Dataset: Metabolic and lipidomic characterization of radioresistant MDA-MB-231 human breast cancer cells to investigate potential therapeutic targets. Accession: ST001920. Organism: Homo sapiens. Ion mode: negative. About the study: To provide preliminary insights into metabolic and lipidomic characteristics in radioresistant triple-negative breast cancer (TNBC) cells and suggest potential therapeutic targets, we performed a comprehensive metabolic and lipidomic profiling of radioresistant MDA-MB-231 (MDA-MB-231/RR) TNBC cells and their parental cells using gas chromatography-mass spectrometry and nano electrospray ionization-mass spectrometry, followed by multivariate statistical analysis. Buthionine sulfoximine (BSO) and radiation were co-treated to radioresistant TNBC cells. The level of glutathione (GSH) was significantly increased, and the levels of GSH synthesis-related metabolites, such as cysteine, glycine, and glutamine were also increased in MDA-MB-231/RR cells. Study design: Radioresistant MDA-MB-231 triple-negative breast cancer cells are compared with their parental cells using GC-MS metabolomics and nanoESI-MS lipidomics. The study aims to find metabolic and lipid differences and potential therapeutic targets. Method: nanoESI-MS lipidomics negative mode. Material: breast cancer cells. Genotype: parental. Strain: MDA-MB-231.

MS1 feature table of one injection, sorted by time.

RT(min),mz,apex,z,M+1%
1.47,1083.7,2.4e3,1,92
1.47,612.4,6.1e3,-,-
1.47,1066.9,5.4e3,-,-
1.47,761.5,5.3e3,-,-
1.47,805.6,4.2e3,-,-
1.47,606.2,4.2e3,-,-
1.47,534.2,4.1e3,-,-
1.47,1038.8,4.0e3,-,-
1.47,1036.8,2.8e3,-,-
1.47,1084.1,2.6e3,1,71
1.47,1088.7,2.5e3,-,-
1.47,844.5,2.4e3,-,-
1.47,761.6,5.3e3,-,-
1.47,1065.5,4.9e3,-,-
1.47,632.0,4.8e3,-,-
1.47,1065.2,4.6e3,-,-
1.47,783.6,4.6e3,-,-
1.47,1040.5,4.3e3,-,-
1.47,634.1,3.9e3,-,-
1.47,833.4,3.8e3,-,-
1.47,630.1,3.6e3,-,-
1.47,1060.1,3.5e3,-,-
1.47,746.5,3.1e3,-,-
1.47,605.0,3.0e3,-,-
1.47,861.6,3.0e3,1,81
1.47,601.0,2.9e3,-,-
1.47,1042.4,2.7e3,-,-
1.47,560.1,6.1e3,-,-
1.47,588.9,5.7e3,-,-
1.47,630.9,5.2e3,-,-
1.47,576.1,4.5e3,-,-
1.47,887.6,3.9e3,1,60
1.47,640.8,3.0e3,-,-
1.47,640.5,2.9e3,-,-
1.47,1063.3,2.7e3,-,-
1.47,655.9,2.7e3,1,67
1.47,579.5,2.4e3,-,-
1.47,1064.3,4.0e3,-,-
1.47,641.5,3.2e3,-,-
1.47,508.4,2.9e3,-,-
1.47,636.2,2.8e3,-,-
1.47,621.9,2.7e3,-,-
1.47,623.1,2.6e3,-,-
1.48,558.3,5.8e3,-,-
1.48,538.1,5.5e3,-,-
1.48,1067.9,4.6e3,-,-
1.48,593.2,4.4e3,-,-
1.48,580.2,4.4e3,-,-
1.48,510.9,4.1e3,-,-
1.48,552.2,4.0e3,-,-
1.48,633.3,3.7e3,-,-
1.48,1069.3,3.3e3,1,77
1.48,636.0,2.9e3,-,-
1.48,861.5,2.9e3,-,-
1.48,792.3,2.4e3,-,-
1.48,539.1,5.7e3,-,-
1.48,592.6,4.9e3,-,-
1.48,617.1,4.6e3,-,-
1.48,834.6,4.3e3,-,-
1.48,1041.4,3.2e3,-,-
1.48,1035.4,2.9e3,1,71
1.48,649.1,2.4e3,-,-
1.48,620.2,2.4e3,-,-
1.48,612.1,5.9e3,-,-
1.48,758.8,5.0e3,-,-
1.48,630.6,4.5e3,-,-
1.48,633.1,4.3e3,-,-
1.48,654.5,2.8e3,-,-
1.48,575.6,2.6e3,-,-
1.48,1062.3,2.5e3,-,-
1.48,776.7,2.5e3,-,-
1.48,783.9,6.3e3,-,-
1.48,551.2,3.9e3,-,-
1.48,1068.3,3.6e3,-,-
1.48,1063.2,3.5e3,-,-
1.48,635.2,3.2e3,-,-
1.48,757.3,3.2e3,-,-
1.48,1037.3,3.0e3,-,-
1.48,556.2,3.0e3,-,-
1.48,654.2,2.6e3,-,-
1.48,791.4,2.6e3,-,-
1.48,764.3,2.5e3,-,-
1.49,834.0,4.1e3,-,-
1.49,626.1,3.5e3,-,-
1.49,816.6,3.0e3,-,-
1.49,1062.1,2.9e3,-,-
1.49,1085.5,2.9e3,-,-
1.49,622.4,2.8e3,-,-
1.49,598.7,2.8e3,-,-
1.49,549.3,2.6e3,-,-
1.49,644.0,2.4e3,-,-
1.49,621.1,2.4e3,-,-
1.49,625.6,2.4e3,-,-
1.49,567.0,5.3e3,-,-
1.49,887.6,4.7e3,-,-
1.49,835.4,4.6e3,-,-
1.49,606.3,4.4e3,-,-
1.49,580.1,4.4e3,-,-
1.49,804.5,3.6e3,-,-
1.49,818.3,3.5e3,-,-
1.49,781.7,2.4e3,-,-
1.49,557.4,5.6e3,-,-
1.49,810.3,4.7e3,-,-
1.49,533.1,3.4e3,-,-
1.49,642.8,2.7e3,-,-
1.49,557.1,5.5e3,-,-
1.49,790.3,4.5e3,-,-
1.49,836.5,4.2e3,1,60
1.49,510.2,4.1e3,-,-
1.49,1037.6,3.6e3,-,-
1.49,638.3,2.8e3,-,-
1.49,1036.7,2.8e3,-,-
1.49,1034.8,2.7e3,-,-
1.49,758.4,6.2e3,-,-
1.49,592.1,5.8e3,-,-
1.49,591.3,3.5e3,-,-
1.49,624.1,3.4e3,-,-
1.49,633.6,3.3e3,-,-
1.49,1037.3,3.2e3,-,-
1.49,775.5,2.6e3,-,-
1.49,620.1,2.5e3,-,-
1.50,597.3,4.6e3,-,-
1.50,538.8,3.9e3,-,-
1.50,748.6,3.7e3,-,-
1.50,1111.5,3.1e3,1,78
1.50,666.1,2.8e3,-,-
1.50,553.2,2.3e3,-,-
1.50,557.0,5.7e3,-,-
1.50,1040.5,4.8e3,-,-
1.50,632.1,4.4e3,-,-
1.50,634.5,3.9e3,1,54
1.50,549.9,3.7e3,-,-
1.50,1038.0,3.6e3,1,102
1.50,549.0,3.1e3,-,-
1.50,1085.6,3.0e3,1,99
1.50,1090.0,2.7e3,1,67
1.50,548.0,2.4e3,-,-
1.50,1012.4,2.3e3,-,-
1.50,568.1,6.4e3,-,-
1.50,833.4,5.3e3,-,-
1.50,590.1,5.3e3,-,-
1.50,811.0,4.9e3,1,50
1.50,833.5,4.8e3,-,-
1.50,1067.5,4.5e3,-,-
1.50,642.0,4.1e3,-,-
1.50,591.0,3.7e3,-,-
1.50,591.1,3.6e3,-,-
1.50,1062.4,3.6e3,1,102
1.50,540.3,3.5e3,-,-
1.50,626.3,3.5e3,-,-
1.50,600.2,3.5e3,-,-
1.50,605.0,3.1e3,-,-
1.50,1097.8,2.6e3,1,66
1.50,622.8,2.4e3,-,-
1.50,627.2,2.3e3,-,-
1.50,596.5,5.1e3,-,-
1.50,833.9,4.3e3,-,-
1.50,581.0,4.1e3,-,-
1.50,648.4,3.0e3,-,-
1.50,1090.4,3.0e3,-,-
1.50,655.8,3.0e3,-,-
1.50,575.8,2.8e3,-,-
1.50,1035.4,2.7e3,-,-
1.50,1035.8,2.7e3,-,-
1.50,1069.9,2.5e3,-,-
1.50,773.5,2.4e3,-,-
1.50,1084.6,2.4e3,-,-
1.50,667.1,2.4e3,-,-
1.50,640.0,5.4e3,-,-
1.50,783.5,5.0e3,-,-
1.50,618.1,4.2e3,-,-
1.50,1064.0,4.2e3,-,-
1.50,863.6,3.9e3,-,-
1.50,1088.6,3.9e3,1,62
1.50,1086.3,3.4e3,1,54
1.50,805.1,3.4e3,-,-
1.50,819.4,3.3e3,-,-
1.50,1070.2,2.9e3,-,-
1.50,1036.3,2.9e3,-,-
1.50,1060.8,2.5e3,-,-
1.50,625.1,2.5e3,-,-
1.50,1058.0,2.4e3,-,-
1.51,593.3,5.4e3,-,-
1.51,886.6,4.4e3,-,-
1.51,639.9,4.0e3,-,-
1.51,1085.9,3.4e3,1,94
1.51,533.7,3.2e3,-,-
1.51,719.6,2.6e3,-,-
1.51,618.6,2.5e3,-,-
1.51,602.2,2.5e3,-,-
1.51,637.0,2.4e3,-,-
1.51,582.0,4.5e3,-,-
1.51,805.3,4.2e3,-,-
1.51,1068.5,4.1e3,1,73
1.51,1038.2,3.6e3,-,-
1.51,622.3,3.4e3,-,-
1.51,812.3,2.6e3,-,-
1.51,626.8,2.3e3,-,-
1.51,533.0,3.4e3,-,-
1.51,558.2,5.8e3,-,-
